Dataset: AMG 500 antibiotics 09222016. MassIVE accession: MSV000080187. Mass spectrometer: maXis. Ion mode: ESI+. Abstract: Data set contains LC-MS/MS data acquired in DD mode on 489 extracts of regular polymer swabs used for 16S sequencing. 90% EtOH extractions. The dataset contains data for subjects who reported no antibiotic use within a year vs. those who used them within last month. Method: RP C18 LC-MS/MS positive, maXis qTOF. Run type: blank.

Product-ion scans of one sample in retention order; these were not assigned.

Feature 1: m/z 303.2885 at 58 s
[87.048  100; 123.118  100; 284.178  94; 129.021  91; 152.062  85; 179.024  85; 81.072  83; 121.100  83; 251.116  81; 290.731  81; 285.175  79; 225.165  77; 147.039  75; 227.043  75; 242.882  74; 293.255  74; 128.004  72; 159.077  68; 262.937  68; 171.140  66; 249.019  64; 80.056  60; 275.157  60; 296.897  60; 301.120  60; 283.910  58; 79.054  57; 175.148  57]

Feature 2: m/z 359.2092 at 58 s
[331.216  100; 313.210  23; 303.185  15; 341.234  13; 332.221  11; 357.272  11; 237.199  9; 137.097  8; 314.213  8; 322.194  8; 347.854  8; 79.048  7; 188.918  7; 336.127  7; 243.174  7; 125.134  6; 203.015  6; 131.004  6; 311.146  6; 313.957  6; 323.340  6; 328.835  6; 241.105  6; 154.971  5; 227.181  5; 255.240  5; 221.094  5; 304.174  5]

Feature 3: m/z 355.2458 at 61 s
[355.244  100; 81.071  18; 347.187  17; 326.147  17; 85.104  16; 216.117  16; 218.044  16; 353.196  15; 181.005  14; 353.300  14; 276.883  14; 347.207  13; 97.103  13; 177.157  13; 242.109  13; 289.167  12; 138.064  12; 337.204  11; 303.206  11; 321.179  11; 160.955  10; 262.059  10; 351.208  10; 119.050  10; 353.224  10; 353.279  10; 157.064  9; 214.996  9]

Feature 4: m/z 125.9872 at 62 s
[84.960  100; 102.971  57; 78.997  27; 109.048  12; 97.010  10; 117.015  9; 120.980  9; 93.040  4]

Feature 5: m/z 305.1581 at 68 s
[305.157  100; 303.139  28; 114.064  25; 113.060  21; 135.084  17; 198.071  16; 171.026  15; 99.860  15; 106.070  14; 200.171  13; 123.084  12; 107.088  11; 116.971  11; 151.114  10; 199.166  10; 214.950  10; 231.051  10; 287.156  10; 121.085  9; 183.173  9; 303.228  9; 95.083  9; 288.920  9; 176.111  9; 259.165  9; 83.087  8; 163.025  8; 285.277  8]

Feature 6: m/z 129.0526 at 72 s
[129.054  100; 84.963  23; 106.967  19; 97.007  12; 83.087  5]

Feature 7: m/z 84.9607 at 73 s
[84.960  100; 85.065  7]

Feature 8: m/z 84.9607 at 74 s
[84.960  100]

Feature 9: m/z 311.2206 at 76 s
[311.220  100; 309.130  26; 135.112  17; 97.105  13; 151.152  11; 301.170  10; 122.105  10; 309.229  9; 128.986  9; 193.192  9; 247.090  8; 139.141  8; 123.116  8; 265.258  8; 285.289  8; 194.035  7; 257.249  7; 95.084  7; 117.090  7; 93.074  7; 191.177  7; 301.088  6; 178.167  6; 182.921  6; 264.235  6; 198.143  6; 303.191  5; 283.983  5]

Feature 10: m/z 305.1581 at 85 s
[305.156  100; 303.145  36; 113.058  23; 224.885  19; 303.262  15; 187.029  15; 227.195  14; 218.037  13; 109.103  13; 293.170  13; 133.991  13; 264.912  12; 199.167  12; 275.152  12; 287.235  12; 200.167  11; 87.048  11; 247.046  11; 245.177  10; 254.070  10; 249.092  10; 231.050  9; 124.122  9; 163.111  9; 185.135  9; 275.029  9; 137.097  8; 243.232  8]

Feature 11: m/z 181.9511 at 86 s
[159.970  100; 181.950  72; 131.978  52; 143.013  21; 135.996  21; 108.960  20; 123.948  17; 142.985  17; 139.957  16; 153.020  16; 105.072  15; 121.069  15; 95.085  15; 173.985  15; 145.052  15; 84.961  13; 153.958  13; 113.962  13; 90.946  12; 143.993  12; 130.969  12; 114.135  11; 177.975  11; 165.064  10; 137.977  9; 141.959  9; 150.956  9; 175.982  9]

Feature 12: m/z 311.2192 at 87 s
[311.220  100; 309.122  14; 97.067  12; 225.026  12; 186.940  11; 226.223  11; 95.088  10; 143.107  10; 147.111  9; 139.987  9; 176.130  9; 90.057  9; 241.252  8; 213.169  7; 284.154  7; 180.062  4]

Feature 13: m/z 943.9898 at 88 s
[943.991  100; 474.750  15; 497.239  12; 426.230  11; 599.985  11; 869.663  11; 679.224  10; 343.792  9; 736.003  9; 691.685  8; 510.822  8; 129.046  8; 416.769  8; 410.901  6; 357.232  6; 866.958  6; 517.073  6; 644.003  5; 823.262  5; 694.283  5; 938.720  4; 565.770  4; 450.202  4; 903.658  4; 935.499  3]

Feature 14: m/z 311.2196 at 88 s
[311.218  100; 309.130  88; 309.209  53; 240.941  25; 292.985  24; 193.047  21; 248.889  21; 82.076  20; 113.995  20; 87.042  18; 265.267  17; 114.095  17; 245.214  17; 79.056  16; 133.081  16; 137.020  16; 217.036  16; 266.253  16; 95.082  16; 158.003  16; 229.217  16; 97.100  15; 252.956  14; 293.281  13; 291.897  12; 247.242  9; 150.968  8; 279.071  5]

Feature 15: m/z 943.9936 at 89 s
[943.989  100; 592.069  6; 796.377  6; 661.227  5; 260.895  5; 452.987  5; 584.147  5; 849.337  5; 789.724  4; 524.944  4; 646.233  4; 266.915  4; 542.991  4; 722.685  4; 941.091  4; 479.873  3; 488.944  3; 201.044  3; 885.618  3; 254.867  3; 756.988  3; 887.603  3; 661.475  3; 850.778  3; 852.089  3; 595.105  3; 727.113  3; 539.863  2]

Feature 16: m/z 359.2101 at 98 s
[331.213  100; 313.207  23; 185.086  23; 115.005  17; 341.239  16; 295.203  14; 357.280  14; 288.927  14; 314.208  14; 349.206  14; 255.230  13; 174.006  13; 177.160  13; 337.188  13; 227.204  12; 249.101  12; 262.975  12; 303.107  12; 205.010  12; 283.041  12; 291.099  12; 297.029  11; 308.746  11; 338.885  11; 325.839  10; 330.167  10; 332.216  10; 359.207  10]

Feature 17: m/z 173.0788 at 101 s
[173.077  100; 84.958  28; 120.982  16; 162.007  14; 81.073  9; 167.035  7; 113.108  7; 101.052  7; 109.103  7; 85.104  6; 114.038  6; 155.974  6; 84.939  6; 113.056  5; 138.987  5; 102.971  4; 144.961  4; 143.998  4]

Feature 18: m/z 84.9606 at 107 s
[84.961  100]

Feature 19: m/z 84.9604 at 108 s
[84.961  100; 85.070  11]

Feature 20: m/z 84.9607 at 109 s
[84.961  100]

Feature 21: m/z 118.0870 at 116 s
[118.088  100; 90.948  9; 89.034  8; 74.952  6; 102.957  6; 80.948  4]

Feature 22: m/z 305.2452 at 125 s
[252.122  100; 245.210  95; 171.015  90; 303.268  90; 93.068  85; 281.918  83; 89.062  80; 303.242  80; 191.178  77; 285.256  72; 303.108  72; 303.678  67; 255.089  65; 281.044  65; 259.109  62; 261.905  62; 91.056  60; 113.058  52; 135.118  52; 174.032  52; 216.973  52; 273.136  50; 286.991  47; 227.195  40; 228.196  40; 288.276  40]

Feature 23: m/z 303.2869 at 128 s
[95.087  100; 252.991  51; 123.113  49; 245.108  49; 252.151  45; 209.931  43; 250.927  40; 297.927  40; 172.998  39; 202.055  39; 83.087  38; 285.182  38; 84.956  37; 200.169  35; 254.936  34; 241.215  33; 273.134  33; 235.965  32; 196.958  30; 164.982  29; 208.053  29; 294.103  29; 200.158  27; 263.150  26; 173.133  24; 284.162  24; 276.135  17]

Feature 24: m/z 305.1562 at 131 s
[305.160  100; 303.141  20; 113.059  16; 227.204  11; 124.120  10; 185.118  10; 87.046  10; 303.236  10; 205.975  9; 295.051  9; 269.216  9; 109.102  8; 281.868  8; 301.072  8; 255.888  8; 272.101  7; 293.168  7; 151.146  7; 158.969  7; 235.044  7; 145.093  6; 170.027  6; 198.993  6; 199.176  6; 212.950  6; 196.951  6; 200.171  6; 230.943  6]

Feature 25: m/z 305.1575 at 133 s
[305.154  100; 303.136  22; 286.285  20; 227.203  14; 263.899  14; 244.168  11; 149.010  11; 159.114  10; 167.024  9; 229.149  8; 124.122  8; 285.282  8; 224.982  8; 116.057  8; 217.150  7; 257.191  6; 295.703  6; 200.171  5; 303.202  5; 235.880  5; 259.114  5; 289.951  4]

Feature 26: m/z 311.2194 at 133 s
[311.217  100; 309.127  33; 265.255  27; 247.245  18; 227.026  15; 125.134  14; 154.978  13; 266.116  12; 283.089  11; 273.148  11; 195.169  10; 289.116  10; 258.843  9; 291.873  9; 251.133  8; 185.895  7; 271.238  6; 136.955  6; 290.915  5; 303.135  5]

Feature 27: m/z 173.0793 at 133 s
[173.078  100; 84.963  18; 155.116  15; 151.011  11; 128.020  9; 102.966  7; 120.025  7; 122.016  7; 150.008  7; 140.947  6; 99.000  6; 139.080  6; 130.170  3; 163.809  3]

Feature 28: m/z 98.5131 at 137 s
[96.010  100; 87.005  23]

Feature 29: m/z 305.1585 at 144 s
[305.159  100; 303.141  50; 212.949  25; 303.272  20; 259.147  19; 165.127  15; 258.116  15; 248.889  14; 195.140  13; 265.024  13; 271.014  12; 171.083  11; 220.943  11; 278.019  11; 120.052  11; 155.025  11; 174.059  11; 113.054  11; 209.056  11; 235.983  10; 285.108  10; 287.076  10; 87.047  10; 171.142  10; 274.140  10; 244.169  10; 207.053  9; 163.062  9]

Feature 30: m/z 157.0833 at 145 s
[125.003  100; 157.084  89; 82.074  21; 106.992  16; 147.067  16; 121.019  15; 131.036  14; 103.945  14; 152.994  8; 143.178  6; 132.965  5]

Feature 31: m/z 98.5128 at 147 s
[96.010  100; 95.014  14; 87.005  14; 79.018  8; 87.108  7; 94.982  6; 87.068  6; 93.036  5; 91.954  5; 88.025  5; 95.900  5]

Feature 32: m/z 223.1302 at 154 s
[223.132  100; 133.012  18; 93.069  15; 121.026  15; 96.067  15; 119.084  14; 134.009  14; 219.070  14; 172.999  13; 173.978  13; 188.119  13; 190.963  12; 195.128  12; 115.999  11; 118.996  11; 154.980  11; 205.070  11; 163.037  11; 186.995  10; 99.045  10; 211.147  10; 123.043  9; 177.974  9; 199.932  9; 209.044  8; 181.098  7; 206.003  6; 162.057  6]

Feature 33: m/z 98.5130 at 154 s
[96.010  100; 88.005  14; 97.008  13; 88.022  12]

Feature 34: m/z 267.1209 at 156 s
[267.120  100; 181.088  6; 243.098  6; 251.166  6; 81.035  6; 106.098  6; 155.145  5; 200.089  5; 193.086  5; 265.257  5; 123.049  4; 180.115  4; 111.080  4; 169.048  4; 175.015  4; 164.983  4; 170.218  4; 84.082  4; 137.054  4; 209.129  4; 250.003  4; 221.036  4; 121.101  4; 105.033  3; 220.148  3; 80.953  3; 225.110  3; 95.083  3]

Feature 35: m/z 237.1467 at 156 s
[237.148  100; 169.045  20; 89.061  18; 87.045  17; 221.225  16; 162.135  15; 218.157  14; 135.030  14; 131.048  13; 138.100  13; 109.064  12; 177.085  12; 184.045  12; 219.128  12; 154.937  12; 165.006  12; 83.090  11; 107.048  11; 213.918  11; 165.061  11; 133.079  10; 149.963  10; 93.073  10; 170.035  10; 233.061  8; 148.011  8; 215.940  8; 135.074  4]

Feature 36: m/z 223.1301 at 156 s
[223.128  100; 135.080  20; 136.118  17; 123.045  17; 169.051  17; 159.969  15; 163.081  15; 207.136  14; 209.001  14; 156.991  11; 163.109  11; 195.044  11; 107.085  10; 177.055  10; 91.056  9; 177.976  9; 177.162  9; 157.022  7]

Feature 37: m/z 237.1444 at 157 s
[237.141  100; 81.071  22; 111.075  18; 113.097  18; 139.075  17; 152.022  17; 215.108  17; 89.059  16; 213.976  16; 151.026  16; 177.114  16; 120.079  14; 97.069  14; 195.124  14; 133.061  13; 135.084  13; 125.051  12; 185.925  12; 154.091  12; 163.076  11; 105.034  11; 131.083  11; 149.059  11; 197.020  10; 201.915  9; 84.010  9; 190.223  7; 218.153  7]

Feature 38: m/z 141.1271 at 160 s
[141.129  100; 115.978  11; 98.976  9; 126.064  6]

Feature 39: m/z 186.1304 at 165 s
[163.116  100; 181.125  86; 79.024  11; 145.103  10; 125.099  10; 111.047  10; 182.128  9; 97.098  9; 93.039  9; 186.131  8; 107.085  7; 164.119  6; 181.951  5; 127.094  5; 91.057  5; 79.054  5; 181.007  4; 117.071  4; 167.149  4; 84.088  4; 105.935  3; 174.073  3; 80.058  3; 83.084  3; 180.202  3; 75.025  3; 154.048  3; 169.052  3]

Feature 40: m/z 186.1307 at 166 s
[163.115  100; 181.125  72; 145.103  17; 107.052  13; 97.103  13; 125.098  12; 93.037  10; 127.096  9; 182.129  8; 81.071  7; 95.017  7; 107.087  6; 75.025  6; 79.023  6; 83.088  4; 126.098  4; 167.067  4; 164.116  4; 109.100  4; 97.024  4; 149.134  3; 173.089  3; 123.119  3; 121.067  3; 125.060  3; 128.081  3; 141.129  3; 161.081  3]

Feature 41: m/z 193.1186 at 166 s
[135.047  100; 107.073  73; 125.033  63; 193.121  59; 170.979  51; 175.089  51; 129.984  48; 134.100  47; 155.145  47; 89.059  46; 106.070  44; 182.961  41; 163.115  39; 168.959  38; 91.057  37; 160.049  35; 164.111  32; 124.011  30; 170.947  25; 108.944  16]

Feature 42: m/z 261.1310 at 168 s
[261.131  100; 185.119  16; 125.098  10; 95.084  8; 81.072  7; 242.145  7; 221.114  6; 139.089  5; 152.113  5; 105.072  5; 79.056  5; 218.105  5; 123.119  5; 121.102  5; 163.044  5; 83.087  5; 232.058  5; 107.090  4; 200.141  4; 225.170  4; 156.996  4; 193.044  4; 194.961  4; 164.058  4; 179.178  4; 94.076  4; 154.012  4; 259.115  3]

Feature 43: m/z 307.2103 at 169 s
[171.014  100; 155.018  44; 223.118  36; 153.004  26; 239.117  18; 305.159  17; 137.008  15; 157.001  8; 93.073  8; 201.088  7; 116.978  7; 109.066  6; 227.112  6; 172.008  6; 139.025  6; 227.203  6; 127.076  5; 263.160  5; 172.987  5; 85.066  5; 111.118  5; 93.107  5; 137.099  5; 151.117  5; 138.027  5; 171.120  5; 139.111  4; 143.071  4]

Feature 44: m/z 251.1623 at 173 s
[251.163  100; 232.143  4; 111.082  4; 230.048  4; 160.925  4; 135.115  4; 211.096  4; 119.090  4; 166.074  3; 183.021  3; 193.084  3; 107.088  3; 129.071  3; 126.969  3; 161.132  3; 83.086  3; 145.105  3; 161.064  3; 169.119  3; 115.053  3; 166.977  3; 235.109  3; 102.096  2; 95.086  2; 193.117  2; 93.073  2; 149.098  2; 191.104  2]

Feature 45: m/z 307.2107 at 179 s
[171.014  100; 307.211  55; 155.019  39; 223.120  34; 305.166  16; 239.112  15; 224.119  9; 153.001  9; 137.010  6; 139.028  6; 189.026  6; 172.015  5; 291.198  5; 133.104  4; 93.072  4; 145.104  4; 149.095  4; 229.148  4; 193.123  4; 121.099  4; 156.997  4; 156.014  3; 158.000  3; 241.106  3; 230.148  3; 115.060  3; 253.090  3; 186.132  3]

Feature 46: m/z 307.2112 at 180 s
[307.209  100; 171.014  91; 223.119  54; 239.115  43; 305.167  41; 172.014  19; 151.114  19; 155.020  19; 153.005  17; 291.198  10; 133.103  9; 173.011  9; 224.119  9; 240.116  8; 137.006  7; 169.125  7; 225.115  7; 156.022  6; 263.163  5; 157.003  5; 193.121  4; 109.101  4; 106.076  4; 139.023  4; 174.998  4; 229.143  3; 123.120  3; 137.097  3]

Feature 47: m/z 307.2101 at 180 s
[171.014  100; 305.167  58; 223.118  51; 239.113  30; 155.017  21; 240.117  13; 172.016  13; 137.008  10; 169.124  10; 151.111  8; 153.005  7; 109.100  7; 170.126  7; 291.191  7; 211.171  5; 230.149  5; 119.082  5; 139.020  5; 173.012  5; 156.999  4; 151.074  4; 121.009  4; 133.098  4; 224.115  4; 225.119  4; 190.155  4; 189.027  4; 113.108  4]

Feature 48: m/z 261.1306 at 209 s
[261.129  100; 135.080  8; 147.112  8; 208.182  8; 214.212  7; 259.245  7; 185.116  7; 257.073  6; 107.082  6; 196.093  6; 163.143  6; 209.187  6; 213.970  6; 169.099  5; 171.090  5; 95.084  5]

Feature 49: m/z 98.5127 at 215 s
[96.009  100; 88.001  19]

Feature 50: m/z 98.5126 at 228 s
[96.009  100; 96.040  23]

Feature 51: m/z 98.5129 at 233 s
[96.009  100; 87.004  39; 88.025  39; 93.020  14; 80.947  13; 95.009  9; 90.948  5]
